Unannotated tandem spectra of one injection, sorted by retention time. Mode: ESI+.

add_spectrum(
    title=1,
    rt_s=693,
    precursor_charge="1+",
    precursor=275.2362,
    ms2={123.081: 100, 275.236: 52, 111.081: 44, 124.084: 11, 257.226: 5, 112.084: 5}
)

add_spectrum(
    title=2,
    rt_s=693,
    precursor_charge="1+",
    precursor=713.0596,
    ms2={713.060: 100, 371.163: 88, 585.148: 35, 586.147: 31, 373.163: 19, 91.058: 16, 372.168: 6, 167.056: 5, 441.149: 4, 447.350: 4}
)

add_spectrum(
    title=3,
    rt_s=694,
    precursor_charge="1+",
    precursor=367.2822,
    ms2={367.282: 100, 90.977: 5, 158.965: 1, 344.977: 1, 162.998: 1}
)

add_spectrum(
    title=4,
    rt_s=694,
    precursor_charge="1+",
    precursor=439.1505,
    ms2={371.163: 100, 372.167: 28, 405.373: 5, 109.100: 4, 87.043: 4}
)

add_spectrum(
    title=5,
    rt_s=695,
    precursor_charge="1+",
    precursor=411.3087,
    ms2={371.163: 100, 411.308: 85, 253.177: 7}
)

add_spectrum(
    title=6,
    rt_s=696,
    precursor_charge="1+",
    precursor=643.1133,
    ms2={371.163: 100, 439.151: 36, 372.166: 26, 87.044: 15, 90.977: 10, 440.154: 10, 158.964: 6, 219.175: 5, 226.952: 4}
)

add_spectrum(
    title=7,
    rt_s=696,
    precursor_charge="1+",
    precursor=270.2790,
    ms2={270.279: 100, 135.003: 7, 85.101: 7, 135.117: 2, 124.087: 1}
)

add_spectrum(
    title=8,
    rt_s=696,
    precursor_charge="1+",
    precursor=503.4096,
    ms2={503.409: 100, 415.391: 23, 485.396: 22, 486.401: 11, 416.396: 7, 441.408: 5, 457.277: 3, 90.976: 2, 230.985: 2, 162.998: 2}
)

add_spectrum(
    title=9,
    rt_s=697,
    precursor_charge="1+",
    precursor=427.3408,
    ms2={427.341: 100, 386.183: 4, 248.209: 3, 387.181: 2, 387.275: 1, 90.977: 1, 404.981: 1, 247.206: 1}
)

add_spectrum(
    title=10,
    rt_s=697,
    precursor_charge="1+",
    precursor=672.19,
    ms2={460.953: 100, 91.057: 81, 446.930: 81, 464.946: 72, 87.044: 68, 478.962: 63, 404.981: 49, 461.952: 43, 465.943: 37, 447.928: 35}
)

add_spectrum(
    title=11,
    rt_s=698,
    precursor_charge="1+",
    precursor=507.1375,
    ms2={371.163: 100, 372.167: 27, 439.152: 9, 90.977: 4}
)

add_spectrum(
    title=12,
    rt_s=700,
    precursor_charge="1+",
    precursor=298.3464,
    ms2={298.346: 100, 162.998: 18, 184.889: 7, 90.977: 5, 258.114: 3, 87.977: 2, 282.279: 2, 137.081: 2, 95.034: 1, 135.002: 1}
)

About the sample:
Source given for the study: environmental samples
Acquired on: Q Exactive
Preparation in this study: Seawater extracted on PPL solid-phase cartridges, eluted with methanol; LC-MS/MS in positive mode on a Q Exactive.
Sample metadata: extract: PPL solid-phase extraction; method: positive mode; material: seawater dissolved organic matter
Study: Marine DOM Hawaii K-Bay Survey
Keywords: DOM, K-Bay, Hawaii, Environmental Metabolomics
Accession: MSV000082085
